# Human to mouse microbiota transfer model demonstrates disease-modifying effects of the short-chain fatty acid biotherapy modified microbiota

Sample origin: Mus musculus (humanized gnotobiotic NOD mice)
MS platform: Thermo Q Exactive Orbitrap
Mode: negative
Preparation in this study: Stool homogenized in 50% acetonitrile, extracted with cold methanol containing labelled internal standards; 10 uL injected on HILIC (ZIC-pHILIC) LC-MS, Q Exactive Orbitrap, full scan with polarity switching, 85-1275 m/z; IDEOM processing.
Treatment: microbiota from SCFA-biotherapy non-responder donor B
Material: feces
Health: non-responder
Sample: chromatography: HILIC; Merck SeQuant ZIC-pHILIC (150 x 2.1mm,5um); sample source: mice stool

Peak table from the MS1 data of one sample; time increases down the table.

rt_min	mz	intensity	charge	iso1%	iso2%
0.50	106.0409	1.2e6	-	-	-
1.15	106.0409	1.6e6	1	5	-
1.15	107.0361	3.4e5	-	-	-
1.88	106.0409	1.4e6	-	-	-
2.64	109.0406	5.8e5	-	-	-
2.64	107.0362	5.4e5	-	-	-
2.64	145.0517	3.2e5	-	-	-
2.64	132.0566	3.2e5	-	-	-
2.64	136.0516	2.6e5	-	-	-
2.88	106.0410	1.6e6	1	5	-
2.88	107.0362	3.3e5	-	-	-
2.94	487.3052	9.9e5	1	27	34
2.94	713.4734	3.3e5	-	-	-
3.05	666.0593	2.5e6	1	48	16
3.05	923.5046	8.2e5	-	-	-
3.05	448.2405	4.9e5	-	-	-
3.05	1019.5022	3.1e5	1	78	-
3.06	865.5012	2.2e6	1	56	22
3.06	435.2327	4.5e5	2	49	-
3.06	486.7581	2.9e5	-	-	-
3.08	738.5077	1.7e6	-	-	-
3.08	714.5077	8.9e5	-	-	-
3.08	450.3336	2.6e5	-	-	-
3.10	509.2502	1.5e6	2	58	-
3.10	740.5179	6.5e5	1	33	-
3.10	577.4827	5.3e5	-	-	-
3.11	552.4636	9.2e5	1	36	-
3.11	538.4475	4.8e5	-	-	-
3.13	566.4786	1.0e6	-	-	-
3.13	605.4425	4.2e5	-	-	-
3.13	326.7269	4.1e5	-	-	-
3.14	653.5099	1.7e6	1	52	-
3.14	463.2884	1.5e6	-	-	-
3.14	549.3209	1.1e6	-	-	-
3.14	449.2477	6.9e5	-	-	-
3.14	715.5104	5.1e5	-	-	-
3.14	776.5123	4.0e5	-	-	-
3.14	277.7190	2.6e5	-	-	-
3.16	539.3018	6.9e5	-	-	-
3.16	625.4779	6.7e5	-	-	-
3.16	460.2412	5.0e5	-	-	-
3.16	555.4406	4.3e5	-	-	-
3.16	416.3610	4.2e5	-	-	-
3.16	401.3414	3.5e5	-	-	-
3.17	639.4950	2.5e6	1	53	-
3.17	480.3229	2.4e6	-	-	-
3.17	593.4777	2.3e6	-	-	-
3.17	573.4516	1.6e6	-	-	-
3.17	575.4669	1.2e6	-	-	-
3.17	595.4909	7.8e5	-	-	-
3.17	524.3085	7.8e5	-	-	-
3.17	576.4707	7.2e5	-	-	-
3.17	592.4658	6.4e5	-	-	-
3.17	430.3762	5.0e5	-	-	-
3.17	653.4564	4.9e5	-	-	-
3.17	571.4361	4.8e5	-	-	-
3.17	96.9696	4.4e5	-	-	-
3.19	567.4611	2.4e6	1	33	-
3.19	462.2536	1.4e6	-	-	-
3.19	489.2756	1.1e6	-	-	-
3.19	552.3368	9.5e5	-	-	-
3.19	285.2143	6.7e5	-	-	-
3.20	365.3420	1.3e6	-	-	-
3.20	339.3267	1.3e6	-	-	-
3.20	296.2339	7.0e5	-	-	-
3.23	415.3579	1.8e6	-	-	-
3.23	286.2223	1.5e6	-	-	-
3.23	594.4812	1.1e6	-	-	-
3.25	459.3465	1.6e6	-	-	-
3.25	475.3418	1.2e6	-	-	-
3.26	429.3731	1.9e6	-	-	-
3.31	308.2674	2.5e6	-	-	-
3.40	255.2695	2.5e6	-	-	-
3.48	325.2378	2.4e6	-	-	-
3.49	465.2685	2.4e6	-	-	-
3.52	92.0654	2.3e6	-	-	-
3.54	509.3271	2.3e6	-	-	-
3.54	369.2645	2.3e6	-	-	-
3.58	433.3318	2.0e6	-	-	-
3.58	507.2745	1.9e6	-	-	-
3.60	261.1784	2.7e6	-	-	-
3.61	497.2918	2.1e6	-	-	-
3.61	94.9804	1.7e6	-	-	-
3.63	308.2678	1.8e6	-	-	-
3.64	255.1867	2.6e6	-	-	-
3.64	429.2962	2.6e6	-	-	-
3.66	253.2311	2.4e6	-	-	-
3.67	511.3031	2.4e6	-	-	-
3.67	475.3410	1.8e6	-	-	-
3.69	377.2322	2.4e6	-	-	-
3.70	553.3179	1.9e6	-	-	-
3.70	599.3192	1.5e6	-	-	-
3.72	482.3019	1.9e6	-	-	-
3.73	583.2838	2.6e6	-	-	-
3.73	261.1785	2.4e6	-	-	-
3.73	316.2573	2.3e6	-	-	-
3.76	489.2791	2.2e6	-	-	-
3.76	281.1463	1.9e6	-	-	-
3.76	325.2019	1.9e6	-	-	-
3.76	283.1914	1.8e6	-	-	-
3.78	349.6922	2.7e6	-	-	-
3.78	461.3627	1.7e6	-	-	-
3.78	211.0887	1.6e6	-	-	-
3.79	433.3319	2.7e6	-	-	-
3.79	305.1757	2.5e6	-	-	-
3.81	415.2833	1.7e6	-	-	-
3.82	509.3266	1.8e6	-	-	-
3.82	255.1968	1.7e6	-	-	-
3.82	226.6134	1.3e6	-	-	-
3.84	294.1480	2.5e6	-	-	-
3.85	281.3080	2.6e6	-	-	-
3.85	417.3369	2.0e6	-	-	-
3.85	263.1303	1.9e6	-	-	-
3.85	467.3077	1.7e6	-	-	-
3.87	322.6183	2.4e6	-	-	-
3.87	275.1485	2.3e6	-	-	-
3.87	376.2240	2.1e6	-	-	-
3.87	494.3367	1.8e6	-	-	-
3.87	461.2487	1.6e6	-	-	-
3.88	199.1339	2.7e6	-	-	-
3.88	272.2316	1.8e6	-	-	-
3.88	508.3175	1.7e6	-	-	-
3.88	500.3095	1.6e6	-	-	-
3.88	214.1890	1.2e6	-	-	-
3.90	387.2539	2.6e6	-	-	-
3.90	315.6284	2.2e6	-	-	-
3.90	320.7299	2.2e6	-	-	-
3.90	469.3320	2.0e6	-	-	-
3.90	537.4880	1.7e6	-	-	-
3.90	560.4764	1.3e6	-	-	-
3.91	468.2371	2.1e6	-	-	-
3.91	356.2547	1.6e6	-	-	-
3.93	447.3469	1.9e6	-	-	-
3.93	355.2852	1.8e6	-	-	-
3.94	478.2929	2.3e6	-	-	-
3.94	477.3571	1.5e6	-	-	-
3.96	155.6094	2.1e6	-	-	-
3.97	337.3113	2.3e6	-	-	-
3.97	369.2642	1.7e6	-	-	-
3.99	324.1306	2.7e6	-	-	-
4.00	628.3237	1.8e6	-	-	-
4.00	225.1605	1.6e6	-	-	-
4.00	255.2690	1.4e6	-	-	-
4.02	330.1337	1.8e6	-	-	-
4.02	486.2236	1.5e6	-	-	-
4.03	253.2311	1.3e6	-	-	-
4.05	436.2827	2.6e6	-	-	-
4.05	410.1639	2.5e6	-	-	-
4.05	275.1481	2.2e6	-	-	-
4.06	342.2396	2.3e6	-	-	-
4.06	247.1350	1.3e6	-	-	-
4.08	277.2013	2.1e6	-	-	-
4.08	393.1563	1.9e6	-	-	-
4.08	291.6363	1.8e6	-	-	-
4.09	462.2985	2.2e6	-	-	-
4.09	469.3313	1.8e6	-	-	-
4.09	275.6320	1.6e6	-	-	-
4.09	422.2659	1.5e6	-	-	-
4.11	371.2431	2.0e6	-	-	-
4.11	374.2428	1.9e6	-	-	-
4.11	429.3735	1.4e6	-	-	-
4.11	277.1740	1.3e6	-	-	-
4.12	391.2125	1.8e6	-	-	-
4.12	459.3100	1.4e6	-	-	-
4.14	457.3341	1.8e6	-	-	-
4.14	494.3361	1.6e6	-	-	-
4.15	323.0774	2.0e6	-	-	-
4.15	251.2016	1.8e6	-	-	-
4.15	267.6345	1.3e6	-	-	-
4.15	92.0653	1.1e6	-	-	-
4.17	235.1703	2.2e6	-	-	-
4.17	473.3278	1.8e6	-	-	-
4.17	279.2974	1.8e6	-	-	-
4.17	376.1878	1.0e6	-	-	-
4.18	187.5901	2.1e6	-	-	-
4.18	447.3462	1.6e6	-	-	-
4.20	219.1753	2.4e6	-	-	-
4.20	374.1727	1.7e6	-	-	-
4.20	254.1116	1.6e6	-	-	-
4.20	486.2243	1.5e6	-	-	-
4.21	359.2800	1.7e6	-	-	-
4.21	268.1676	1.6e6	-	-	-
4.21	369.2644	1.6e6	-	-	-
4.21	357.2644	1.1e6	-	-	-
4.23	315.6289	1.8e6	-	-	-
4.23	316.2575	1.5e6	-	-	-
4.23	582.3382	1.5e6	-	-	-
4.23	239.2379	9.3e5	-	-	-
4.24	322.6183	2.4e6	-	-	-
4.24	440.2677	2.1e6	-	-	-
4.24	322.2748	1.0e6	-	-	-
4.26	478.2935	2.0e6	-	-	-
4.26	450.2623	1.8e6	-	-	-
4.26	349.6924	1.6e6	-	-	-
4.27	316.1349	1.7e6	-	-	-
4.27	431.3160	1.4e6	-	-	-
4.29	324.2177	1.6e6	-	-	-
4.30	592.3215	2.2e6	-	-	-
4.30	258.0851	2.0e6	-	-	-
4.30	313.1081	1.8e6	-	-	-
